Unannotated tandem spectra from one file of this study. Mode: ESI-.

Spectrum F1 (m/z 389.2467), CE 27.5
High [>25%]: 59.014 | Mid [5-25%]: 92.124; 109.137; 184.776; 192.785; 213.270; 313.007

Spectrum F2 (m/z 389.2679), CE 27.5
High [>25%]: 59.014; 307.264 | Mid [5-25%]: 389.267 | Low [<5%]: 308.267

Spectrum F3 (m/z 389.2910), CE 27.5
High [>25%]: 59.014

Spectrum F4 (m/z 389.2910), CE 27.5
High [>25%]: 59.014

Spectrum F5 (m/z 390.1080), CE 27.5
High [>25%]: 61.988 | Low [<5%]: 59.014

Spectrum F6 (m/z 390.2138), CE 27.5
High [>25%]: 61.988 | Mid [5-25%]: 96.960

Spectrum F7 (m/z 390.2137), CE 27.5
High [>25%]: 61.988

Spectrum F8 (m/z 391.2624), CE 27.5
High [>25%]: 59.014 | Low [<5%]: 84.009

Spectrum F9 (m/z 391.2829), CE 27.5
High [>25%]: 309.280; 391.284 | Mid [5-25%]: 59.014; 61.988 | Low [<5%]: 310.283

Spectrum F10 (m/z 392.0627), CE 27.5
High [>25%]: 61.988

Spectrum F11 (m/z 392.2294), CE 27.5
High [>25%]: 61.988

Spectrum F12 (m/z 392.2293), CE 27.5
High [>25%]: 61.988

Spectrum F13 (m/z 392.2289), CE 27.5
High [>25%]: 61.988

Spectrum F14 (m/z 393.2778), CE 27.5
High [>25%]: 59.014; 61.988; 84.009; 88.872; 99.926; 116.929; 189.888; 212.832

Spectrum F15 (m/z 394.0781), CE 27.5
High [>25%]: 61.988

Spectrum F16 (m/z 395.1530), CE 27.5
High [>25%]: 99.926; 115.921; 116.929; 395.153 | Mid [5-25%]: 100.933; 377.143 | Low [<5%]: 320.072

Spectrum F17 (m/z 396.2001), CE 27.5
High [>25%]: 61.988 | Mid [5-25%]: 82.954; 396.201

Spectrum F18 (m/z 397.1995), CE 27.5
High [>25%]: 315.197; 397.200 | Mid [5-25%]: 59.014; 271.206; 289.218 | Low [<5%]: 84.951

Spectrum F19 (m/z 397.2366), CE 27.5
High [>25%]: 59.014; 61.988; 201.114; 213.113 | Mid [5-25%]: 122.991; 159.801; 244.197; 278.079; 390.910

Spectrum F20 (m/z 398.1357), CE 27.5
High [>25%]: 61.988

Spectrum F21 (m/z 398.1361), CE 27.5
High [>25%]: 61.988

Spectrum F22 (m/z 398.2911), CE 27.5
High [>25%]: 61.032; 116.929; 161.840; 327.224

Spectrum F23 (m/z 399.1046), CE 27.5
High [>25%]: 61.988

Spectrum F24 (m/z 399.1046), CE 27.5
High [>25%]: 61.988

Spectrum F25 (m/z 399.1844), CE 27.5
High [>25%]: 115.921 | Mid [5-25%]: 100.934 | Low [<5%]: 99.926

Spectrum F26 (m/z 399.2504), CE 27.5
High [>25%]: 61.988 | Mid [5-25%]: 59.014

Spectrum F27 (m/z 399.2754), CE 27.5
High [>25%]: 59.014; 86.089; 100.950; 116.929; 206.915; 231.985; 233.987

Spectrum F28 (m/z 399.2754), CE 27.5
High [>25%]: 59.014

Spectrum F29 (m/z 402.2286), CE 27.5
High [>25%]: 61.988 | Mid [5-25%]: 163.113; 339.233

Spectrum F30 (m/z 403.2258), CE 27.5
High [>25%]: 59.014; 61.988 | Mid [5-25%]: 152.996; 346.228

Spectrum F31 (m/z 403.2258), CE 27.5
High [>25%]: 59.014; 61.988 | Mid [5-25%]: 152.996; 346.228

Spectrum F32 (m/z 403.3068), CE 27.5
High [>25%]: 59.014

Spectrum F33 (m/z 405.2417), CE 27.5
High [>25%]: 59.014; 61.988; 67.991; 79.008; 82.102; 89.024; 131.133; 210.075; 384.313

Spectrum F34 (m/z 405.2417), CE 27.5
High [>25%]: 52.065; 59.014; 124.855; 232.904; 235.765; 260.720; 329.198

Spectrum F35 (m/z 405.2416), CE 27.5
High [>25%]: 57.975; 61.988; 89.024; 92.117; 133.842; 172.097

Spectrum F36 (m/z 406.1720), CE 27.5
High [>25%]: 61.988

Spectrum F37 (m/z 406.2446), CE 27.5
High [>25%]: 61.988 | Low [<5%]: 311.223

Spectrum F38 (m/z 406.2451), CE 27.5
High [>25%]: 61.988

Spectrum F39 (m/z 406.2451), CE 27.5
High [>25%]: 61.988

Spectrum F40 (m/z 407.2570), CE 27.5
High [>25%]: 78.959; 152.996; 325.183 | Mid [5-25%]: 61.988; 183.012; 202.780; 291.360

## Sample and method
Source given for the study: Zea mays
Acquired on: Q Exactive
Data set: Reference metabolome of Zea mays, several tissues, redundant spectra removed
